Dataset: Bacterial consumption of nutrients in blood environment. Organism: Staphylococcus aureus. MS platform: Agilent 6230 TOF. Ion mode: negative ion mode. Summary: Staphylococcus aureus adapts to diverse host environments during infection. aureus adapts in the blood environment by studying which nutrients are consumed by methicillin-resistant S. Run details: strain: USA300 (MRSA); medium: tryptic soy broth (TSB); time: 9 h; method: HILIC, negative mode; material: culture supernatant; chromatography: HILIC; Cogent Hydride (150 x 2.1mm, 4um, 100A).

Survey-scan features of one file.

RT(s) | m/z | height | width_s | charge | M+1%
83 | 394.122 | 1.5e4 | 7 | - | -
83 | 584.247 | 1.0e4 | 8 | - | -
83 | 525.166 | 9.1e3 | 7 | - | -
83 | 502.194 | 8.9e3 | 4 | - | -
83 | 382.121 | 8.7e3 | 10 | - | -
83 | 433.178 | 7.9e3 | 4 | - | -
83 | 335.094 | 6.0e3 | 10 | - | -
83 | 396.111 | 5.3e3 | 6 | - | -
84 | 588.198 | 3.1e4 | 10 | - | -
84 | 475.199 | 2.3e4 | 13 | - | -
84 | 364.138 | 1.7e4 | 7 | - | -
84 | 355.092 | 1.2e4 | 9 | - | -
84 | 373.080 | 1.1e4 | 10 | - | -
84 | 372.134 | 1.0e4 | 5 | - | -
84 | 393.131 | 1.0e4 | 8 | - | -
84 | 507.167 | 8.4e3 | 7 | - | -
84 | 264.934 | 8.2e3 | 22 | - | -
84 | 566.188 | 8.2e3 | 8 | - | -
84 | 384.102 | 8.1e3 | 5 | - | -
84 | 368.108 | 7.9e3 | 8 | - | -
84 | 351.110 | 7.4e3 | 11 | - | -
84 | 616.237 | 7.2e3 | 7 | - | -
84 | 568.268 | 6.3e3 | 6 | - | -
84 | 574.184 | 5.5e3 | 8 | - | -
85 | 299.079 | 1.3e4 | 7 | - | -
85 | 495.140 | 1.2e4 | 10 | - | -
85 | 468.140 | 1.1e4 | 9 | - | -
85 | 457.180 | 1.0e4 | 5 | - | -
85 | 872.313 | 8.0e3 | 6 | - | -
85 | 441.204 | 7.8e3 | 4 | - | -
85 | 571.137 | 7.2e3 | 9 | - | -
85 | 590.212 | 7.0e3 | 9 | - | -
85 | 796.307 | 6.1e3 | 7 | - | -
85 | 336.097 | 5.5e3 | 12 | - | -
86 | 514.108 | 4.3e4 | 10 | - | -
86 | 320.093 | 7.5e3 | 5 | - | -
86 | 669.209 | 5.3e3 | 4 | - | -
87 | 383.117 | 2.1e4 | 14 | - | -
87 | 229.039 | 1.3e4 | 7 | - | -
88 | 365.050 | 3.4e4 | 7 | - | -
88 | 383.059 | 3.2e4 | 7 | - | -
88 | 339.033 | 2.4e4 | 6 | - | -
88 | 190.067 | 2.0e4 | 10 | - | -
88 | 190.033 | 1.8e4 | 12 | - | -
88 | 571.496 | 1.8e4 | 7 | - | -
88 | 207.046 | 1.6e4 | 15 | - | -
88 | 222.041 | 1.5e4 | 6 | - | -
88 | 455.132 | 8.9e3 | 14 | - | -
88 | 543.192 | 7.4e3 | 12 | - | -
89 | 303.081 | 1.6e4 | 8 | - | -
89 | 626.171 | 1.4e4 | 11 | 1 | 47
90 | 188.019 | 3.8e4 | 8 | - | -
90 | 254.078 | 3.8e4 | 11 | - | -
90 | 212.033 | 3.1e4 | 9 | - | -
90 | 424.161 | 3.1e4 | 5 | - | -
90 | 325.016 | 2.7e4 | 3 | - | -
90 | 234.050 | 2.1e4 | 11 | - | -
90 | 668.240 | 2.0e4 | 4 | - | -
90 | 229.043 | 1.9e4 | 5 | - | -
90 | 429.155 | 1.8e4 | 7 | - | -
90 | 325.182 | 1.8e4 | 23 | - | -
90 | 170.044 | 1.4e4 | 11 | - | -
90 | 403.074 | 1.4e4 | 5 | - | -
90 | 474.157 | 1.3e4 | 14 | - | -
90 | 184.021 | 1.2e4 | 5 | - | -
91 | 479.159 | 4.5e4 | 5 | - | -
91 | 299.082 | 3.4e4 | 8 | - | -
91 | 329.013 | 3.2e4 | 6 | - | -
91 | 398.160 | 2.7e4 | 5 | - | -
91 | 653.218 | 2.5e4 | 7 | - | -
91 | 481.156 | 2.2e4 | 6 | - | -
91 | 269.121 | 2.1e4 | 6 | - | -
91 | 305.090 | 2.1e4 | 10 | - | -
91 | 440.144 | 1.9e4 | 4 | - | -
91 | 434.133 | 1.8e4 | 6 | - | -
91 | 425.153 | 1.3e4 | 6 | - | -
91 | 116.034 | 1.2e4 | 10 | - | -
91 | 200.055 | 1.2e4 | 5 | - | -
92 | 535.189 | 4.4e4 | 5 | - | -
92 | 557.240 | 3.6e4 | 4 | - | -
92 | 138.981 | 3.4e4 | 6 | - | -
92 | 132.029 | 3.0e4 | 7 | - | -
92 | 735.283 | 2.1e4 | 4 | - | -
92 | 466.157 | 1.9e4 | 8 | - | -
92 | 415.096 | 1.4e4 | 13 | - | -
92 | 329.079 | 1.3e4 | 12 | - | -
92 | 559.196 | 1.1e4 | 5 | - | -
93 | 451.154 | 4.6e4 | 5 | - | -
93 | 289.100 | 3.7e4 | 5 | - | -
93 | 599.272 | 3.4e4 | 4 | - | -
93 | 194.996 | 3.1e4 | 5 | - | -
93 | 703.274 | 2.7e4 | 5 | - | -
93 | 460.160 | 2.4e4 | 8 | - | -
93 | 245.074 | 2.1e4 | 7 | - | -
93 | 317.100 | 2.0e4 | 7 | - | -
93 | 79.957 | 1.7e4 | 9 | - | -
93 | 388.970 | 1.6e4 | 4 | - | -
93 | 800.336 | 1.3e4 | 4 | - | -
94 | 110.975 | 4.4e4 | 7 | - | -
94 | 580.200 | 4.4e4 | 6 | 1 | 38
94 | 461.179 | 4.3e4 | 6 | - | -
94 | 475.190 | 3.8e4 | 7 | - | -
94 | 393.140 | 3.7e4 | 7 | - | -
94 | 402.153 | 3.7e4 | 6 | - | -
94 | 768.345 | 3.4e4 | 5 | - | -
94 | 262.060 | 3.4e4 | 16 | - | -
94 | 182.998 | 3.3e4 | 15 | - | -
94 | 113.936 | 3.2e4 | 8 | - | -
94 | 490.183 | 3.0e4 | 4 | - | -
94 | 344.117 | 2.5e4 | 6 | - | -
94 | 367.085 | 2.4e4 | 11 | - | -
94 | 592.216 | 2.2e4 | 6 | - | -
94 | 507.172 | 2.2e4 | 8 | - | -
94 | 151.006 | 2.1e4 | 6 | - | -
94 | 606.229 | 2.0e4 | 4 | - | -
94 | 207.011 | 1.7e4 | 9 | - | -
94 | 307.107 | 1.7e4 | 12 | - | -
94 | 435.150 | 1.7e4 | 15 | - | -
94 | 414.101 | 1.6e4 | 11 | - | -
94 | 122.975 | 1.6e4 | 6 | - | -
94 | 604.255 | 1.4e4 | 4 | - | -
94 | 180.007 | 1.3e4 | 16 | - | -
94 | 594.213 | 1.3e4 | 6 | - | -
94 | 219.053 | 1.2e4 | 7 | - | -
94 | 633.252 | 1.0e4 | 7 | - | -
94 | 158.039 | 1.0e4 | 7 | - | -
94 | 354.101 | 9.7e3 | 8 | - | -
95 | 395.114 | 4.1e4 | 4 | - | -
95 | 406.141 | 3.7e4 | 4 | - | -
95 | 566.185 | 3.6e4 | 5 | - | -
95 | 136.029 | 3.2e4 | 8 | - | -
95 | 394.122 | 3.0e4 | 7 | - | -
95 | 431.175 | 2.9e4 | 6 | - | -
95 | 371.058 | 2.6e4 | 8 | - | -
95 | 338.974 | 2.6e4 | 7 | - | -
95 | 509.174 | 2.2e4 | 9 | - | -
95 | 290.095 | 1.9e4 | 5 | - | -
95 | 185.992 | 1.8e4 | 8 | - | -
95 | 368.101 | 1.8e4 | 7 | - | -
95 | 688.272 | 1.7e4 | 4 | - | -
95 | 510.177 | 1.4e4 | 7 | - | -
96 | 285.072 | 4.2e4 | 8 | - | -
96 | 244.056 | 3.5e4 | 8 | - | -
96 | 184.018 | 3.4e4 | 4 | - | -
96 | 433.084 | 2.8e4 | 5 | - | -
96 | 425.137 | 2.4e4 | 5 | - | -
96 | 637.219 | 2.1e4 | 4 | 1 | 52
96 | 553.289 | 1.7e4 | 6 | - | -
96 | 565.182 | 1.1e4 | 8 | - | -
97 | 353.055 | 3.7e4 | 5 | - | -
97 | 397.088 | 3.0e4 | 8 | - | -
97 | 486.106 | 2.5e4 | 5 | - | -
97 | 288.977 | 2.4e4 | 11 | - | -
97 | 450.150 | 2.2e4 | 11 | - | -
97 | 384.103 | 1.9e4 | 6 | - | -
97 | 455.031 | 1.9e4 | 5 | - | -
97 | 137.970 | 1.8e4 | 11 | - | -
97 | 433.182 | 1.8e4 | 13 | - | -
97 | 482.149 | 1.6e4 | 9 | - | -
97 | 613.158 | 1.4e4 | 4 | - | -
97 | 312.157 | 1.1e4 | 5 | - | -
97 | 651.254 | 9.7e3 | 7 | - | -
97 | 198.025 | 9.5e3 | 5 | - | -
97 | 145.923 | 7.9e3 | 6 | - | -
98 | 428.096 | 3.8e4 | 7 | - | -
98 | 571.134 | 3.5e4 | 9 | - | -
98 | 449.134 | 3.1e4 | 5 | - | -
98 | 347.032 | 3.1e4 | 6 | - | -
98 | 336.991 | 2.4e4 | 6 | - | -
98 | 446.094 | 2.1e4 | 5 | - | -
98 | 195.992 | 2.0e4 | 10 | - | -
98 | 511.154 | 1.8e4 | 8 | - | -
98 | 387.063 | 1.6e4 | 9 | - | -
98 | 130.956 | 1.4e4 | 12 | - | -
98 | 304.967 | 1.3e4 | 4 | - | -
98 | 429.092 | 1.3e4 | 7 | - | -
98 | 513.150 | 1.2e4 | 5 | - | -
98 | 450.052 | 1.1e4 | 4 | - | -
98 | 140.931 | 1.0e4 | 12 | - | -
99 | 412.881 | 4.6e4 | 5 | - | -
99 | 176.838 | 4.4e4 | 9 | - | -
99 | 234.974 | 3.4e4 | 4 | - | -
99 | 208.952 | 3.1e4 | 7 | - | -
99 | 203.065 | 2.8e4 | 13 | - | -
99 | 470.093 | 2.6e4 | 5 | - | -
99 | 233.947 | 2.3e4 | 6 | - | -
99 | 383.065 | 2.3e4 | 5 | - | -
99 | 180.838 | 2.1e4 | 7 | - | -
99 | 302.031 | 2.1e4 | 6 | - | -
99 | 212.910 | 1.7e4 | 5 | - | -
99 | 543.153 | 1.5e4 | 5 | - | -
99 | 658.167 | 1.4e4 | 6 | - | -
99 | 532.839 | 1.2e4 | 4 | - | -
99 | 609.278 | 1.1e4 | 4 | - | -
99 | 348.029 | 9.0e3 | 4 | - | -
99 | 124.954 | 8.9e3 | 8 | - | -
99 | 259.936 | 7.9e3 | 7 | - | -
99 | 654.229 | 7.0e3 | 5 | - | -
100 | 301.041 | 4.3e4 | 5 | - | -
100 | 555.177 | 3.5e4 | 9 | - | -
